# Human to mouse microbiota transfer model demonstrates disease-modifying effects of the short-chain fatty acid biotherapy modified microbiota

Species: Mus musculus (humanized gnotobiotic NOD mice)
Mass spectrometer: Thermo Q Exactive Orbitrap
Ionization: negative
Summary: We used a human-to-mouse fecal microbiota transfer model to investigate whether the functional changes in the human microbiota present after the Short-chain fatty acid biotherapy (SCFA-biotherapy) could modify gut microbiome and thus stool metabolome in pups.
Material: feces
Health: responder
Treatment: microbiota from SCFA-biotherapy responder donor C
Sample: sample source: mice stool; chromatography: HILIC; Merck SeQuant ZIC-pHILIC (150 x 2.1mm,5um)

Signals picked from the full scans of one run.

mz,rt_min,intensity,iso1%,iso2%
711.2106,17.06,2.7e5,-,-
455.0581,17.06,2.6e5,-,-
375.1150,17.06,2.4e5,-,-
673.1586,17.06,2.3e5,-,-
263.1146,17.07,4.7e5,-,-
217.0351,17.07,4.7e5,-,-
695.2358,17.07,2.7e5,-,-
343.1438,17.09,2.5e5,-,-
635.2037,17.10,2.1e6,-,-
673.2547,17.10,1.1e6,-,-
393.0577,17.10,8.5e5,20,-
340.1324,17.10,6.9e5,-,-
657.2803,17.10,5.8e5,30,-
277.1401,17.10,5.0e5,-,-
605.1926,17.10,4.4e5,-,-
243.0619,17.10,2.4e5,-,-
515.3272,17.12,3.1e5,-,-
380.1416,17.12,2.8e5,-,-
953.3558,17.12,2.5e5,-,-
953.4499,17.12,2.5e5,-,-
317.1306,17.13,2.2e6,-,-
317.1164,17.13,1.7e6,-,-
317.1078,17.13,1.3e6,-,-
259.0228,17.13,1.1e6,-,-
450.2091,17.13,6.5e5,-,-
419.1781,17.13,2.4e5,-,-
387.0600,17.15,1.3e6,-,-
261.0723,17.15,8.3e5,14,-
299.1360,17.15,8.2e5,-,-
347.1206,17.15,6.5e5,-,-
489.3025,17.15,4.8e5,35,-
389.1311,17.15,4.4e5,-,-
674.2567,17.15,3.3e5,-,-
361.1111,17.15,2.3e5,-,-
514.3242,17.16,8.9e5,-,-
317.0755,17.16,7.8e5,-,-
438.1252,17.16,5.3e5,-,-
405.0705,17.16,4.3e5,-,-
983.3671,17.16,3.8e5,-,-
267.0168,17.16,2.7e5,-,-
357.1408,17.16,2.5e5,-,-
317.2069,17.18,9.8e5,-,-
400.1465,17.18,7.8e5,18,-
798.2592,17.18,5.1e5,-,-
291.1558,17.18,4.3e5,-,-
390.1447,17.18,3.1e5,-,-
687.1938,17.18,3.0e5,-,-
389.1673,17.19,7.4e5,-,-
333.1414,17.21,7.3e5,-,-
740.4937,17.21,3.7e5,-,-
185.5486,17.21,3.0e5,-,-
797.2559,17.22,1.6e6,-,-
515.1245,17.22,1.2e6,27,-
322.0775,17.22,1.0e6,-,-
372.1043,17.22,9.6e5,18,-
325.1070,17.22,5.4e5,-,-
667.2198,17.24,4.0e5,-,-
336.0936,17.24,3.2e5,-,-
388.0636,17.24,2.7e5,-,-
371.2181,17.27,5.7e5,-,-
380.0768,17.27,5.2e5,-,-
191.0195,17.27,3.7e5,-,-
166.9836,17.27,2.4e5,-,-
239.0560,17.28,8.9e5,10,-
262.9723,17.28,4.0e5,-,-
960.3118,17.28,3.8e5,-,-
451.1916,17.28,3.7e5,23,-
276.0723,17.31,9.6e5,16,-
827.2665,17.35,1.8e6,37,13
152.9862,17.35,2.4e5,-,-
185.0089,17.36,2.0e6,-,-
259.0115,17.36,3.0e5,-,-
175.0357,17.36,2.4e5,-,-
289.0923,17.36,2.4e5,-,-
959.3090,17.38,9.6e5,-,-
139.0035,17.38,3.8e5,-,-
461.1883,17.38,3.5e5,25,-
677.1766,17.38,2.7e5,-,-
247.0572,17.39,2.7e5,-,-
275.1361,17.41,9.1e5,10,-
226.0355,17.41,7.0e5,12,-
203.0560,17.41,4.0e5,-,-
251.1399,17.41,2.4e5,-,-
141.0193,17.41,2.3e5,-,-
420.1554,17.42,2.3e6,-,-
179.0560,17.42,2.0e6,6,-
307.0600,17.42,3.9e5,-,-
301.0685,17.42,2.3e5,-,-
351.0977,17.44,8.0e5,16,-
182.9967,17.44,2.9e5,-,-
411.1076,17.44,2.4e5,-,-
398.1924,17.45,4.5e5,26,-
421.1585,17.47,4.8e5,-,-
190.0506,17.47,3.3e5,-,-
1121.3610,17.47,2.7e5,-,-
209.0302,17.48,2.8e5,-,-
307.0126,17.50,4.9e5,-,-
381.1081,17.52,1.9e6,14,-
989.3192,17.53,7.9e5,43,17
278.0450,17.53,4.4e5,-,-
198.0406,17.53,2.6e5,-,-
178.0719,17.55,5.1e5,-,-
328.0789,17.55,3.3e5,16,-
259.0237,17.56,2.3e5,-,-
424.1951,17.58,2.5e5,-,-
275.0885,17.61,1.0e6,12,-
188.0199,17.61,4.9e5,-,-
335.0615,17.61,2.9e5,-,-
456.1356,17.66,7.1e5,-,-
319.1621,17.69,1.4e6,15,3
203.1036,17.70,8.1e5,9,-
270.0616,17.73,2.8e5,-,-
305.0335,17.75,1.7e6,14,-
213.0073,17.75,5.5e5,-,-
333.1414,17.75,5.0e5,19,-
258.0616,17.75,3.8e5,-,-
233.1141,17.75,2.5e5,-,-
205.0352,17.80,5.5e5,-,-
534.1569,17.80,2.8e5,25,-
260.1250,17.81,2.9e5,-,-
261.0728,17.84,3.5e5,-,-
389.1672,17.84,3.2e5,-,-
405.0704,17.86,4.7e5,-,-
377.1675,17.86,3.8e5,-,-
454.2051,17.87,2.3e6,25,4
305.1466,17.87,4.9e5,11,-
262.9937,17.87,2.9e5,-,-
246.0617,17.89,6.4e5,8,-
237.0079,17.89,2.5e5,-,-
259.0457,17.90,2.8e5,-,-
369.0670,17.94,2.4e6,15,5
379.0925,17.94,5.6e5,12,-
263.0407,17.95,7.7e5,9,-
203.0560,17.95,2.7e5,-,-
274.0565,17.95,2.6e5,-,-
193.0503,17.95,2.5e5,13,-
479.1989,17.97,1.2e6,-,-
387.0599,17.97,1.0e6,-,-
178.9654,17.97,3.8e5,-,-
288.1312,17.98,2.6e5,-,-
262.0566,18.00,1.9e6,10,-
152.9862,18.01,4.1e5,-,-
480.2021,18.01,2.8e5,-,-
249.0042,18.03,2.5e5,16,-
380.0764,18.06,6.7e5,16,6
231.0509,18.11,4.0e5,-,-
225.0073,18.17,1.4e6,7,5
96.9600,18.17,8.4e5,-,-
219.0509,18.17,2.9e5,-,-
243.0178,18.19,1.3e6,7,5
339.0870,18.20,2.9e5,-,-
270.0617,18.20,2.7e5,-,-
96.9695,18.22,9.8e5,-,-
359.1243,18.22,2.5e5,-,-
292.0672,18.22,2.3e5,-,-
381.1080,18.23,8.3e5,14,-
471.0851,18.27,3.9e5,48,-
244.1665,18.28,2.9e5,14,-
238.9866,18.33,2.3e5,-,-
168.9811,18.36,1.9e6,4,5
96.9600,18.36,1.8e6,-,-
217.9762,18.36,3.8e5,-,-
241.0022,18.39,4.7e5,-,-
233.0095,18.39,4.2e5,-,-
154.0145,18.39,3.4e5,-,-
467.0260,18.41,7.3e5,14,5
357.1398,18.41,6.6e5,16,-
244.0460,18.44,8.4e5,12,-
189.0403,18.44,5.9e5,7,28
111.0086,18.44,5.1e5,-,-
297.0643,18.44,3.1e5,-,-
230.9993,18.48,4.4e5,-,-
212.9889,18.48,3.8e5,19,-
205.0351,18.50,5.5e5,-,-
193.0237,18.55,3.1e5,-,-
419.1304,18.56,4.8e5,19,-
286.0235,18.58,2.8e5,-,-
173.0089,18.64,1.6e6,-,-
268.0460,18.64,6.3e5,8,-
281.0319,18.65,4.7e5,-,-
129.0192,18.65,4.7e5,-,-
188.0563,18.65,4.6e5,-,-
232.0456,18.65,3.9e5,-,-
286.0563,18.65,2.3e5,-,-
279.0178,18.69,1.0e6,11,7
248.0409,18.69,5.0e5,-,-
220.9759,18.70,1.6e6,8,5
182.9967,18.70,6.1e5,-,-
305.0626,18.70,4.3e5,15,-
208.9760,18.70,2.3e5,-,-
260.0408,18.72,6.0e5,11,-
223.0246,18.72,3.8e5,-,-
301.0230,18.72,3.2e5,-,-
222.9915,18.72,2.3e5,-,-
235.0457,18.73,4.4e5,-,-
358.0893,18.73,4.1e5,-,-
158.9343,18.73,4.0e5,-,-
234.9916,18.73,3.0e5,-,-
465.1143,18.73,2.6e5,34,-
180.9423,18.73,2.4e5,-,-
